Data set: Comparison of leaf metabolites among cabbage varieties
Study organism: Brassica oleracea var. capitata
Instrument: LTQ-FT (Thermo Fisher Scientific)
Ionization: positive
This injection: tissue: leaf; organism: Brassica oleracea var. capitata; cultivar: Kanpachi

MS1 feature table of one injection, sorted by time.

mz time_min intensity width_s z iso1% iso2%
724.492 49.15 3.7e4 52 - - -
223.531 49.15 9.4e3 23 - - -
707.437 49.15 6.5e3 18 - - -
327.271 49.18 2.7e4 43 - - -
811.376 49.21 1.8e4 18 - - -
961.665 49.21 1.4e4 56 - - -
1140.576 49.21 1.3e4 151 - - -
382.038 49.21 9.2e3 34 - - -
223.535 49.21 7.7e3 27 - - -
609.270 49.24 3.0e4 38 - - -
266.232 49.24 1.9e4 14 - - -
703.213 49.24 1.3e4 141 - - -
539.620 49.24 1.3e4 22 - - -
630.191 49.24 1.3e4 126 - - -
727.348 49.24 1.3e4 14 - - -
1220.781 49.24 1.1e4 25 - - -
1102.617 49.24 1.0e4 14 - - -
628.171 49.24 9.7e3 41 - - -
381.027 49.24 6.8e3 50 - - -
716.452 49.24 5.6e3 12 - - -
1122.645 49.26 1.3e4 79 - - -
540.594 49.29 8.7e3 39 - - -
308.000 49.32 3.7e4 23 - - -
541.281 49.32 2.1e4 26 - - -
1125.608 49.32 1.6e4 151 - - -
345.282 49.32 1.4e4 27 - - -
378.018 49.32 1.3e4 21 - - -
609.238 49.32 1.2e4 19 - - -
495.114 49.35 3.6e4 71 - - -
235.165 49.35 2.9e4 14 - - -
380.037 49.35 2.8e4 17 1 24 -
725.495 49.35 2.0e4 26 - - -
726.344 49.35 1.4e4 23 - - -
1140.740 49.35 6.5e3 10 - - -
782.570 49.38 3.8e4 67 - - -
309.997 49.38 2.5e4 7 - - -
376.022 49.38 2.0e4 63 - - -
430.371 49.38 1.5e4 30 - - -
810.939 49.38 1.3e4 17 - - -
776.232 49.38 9.8e3 16 - - -
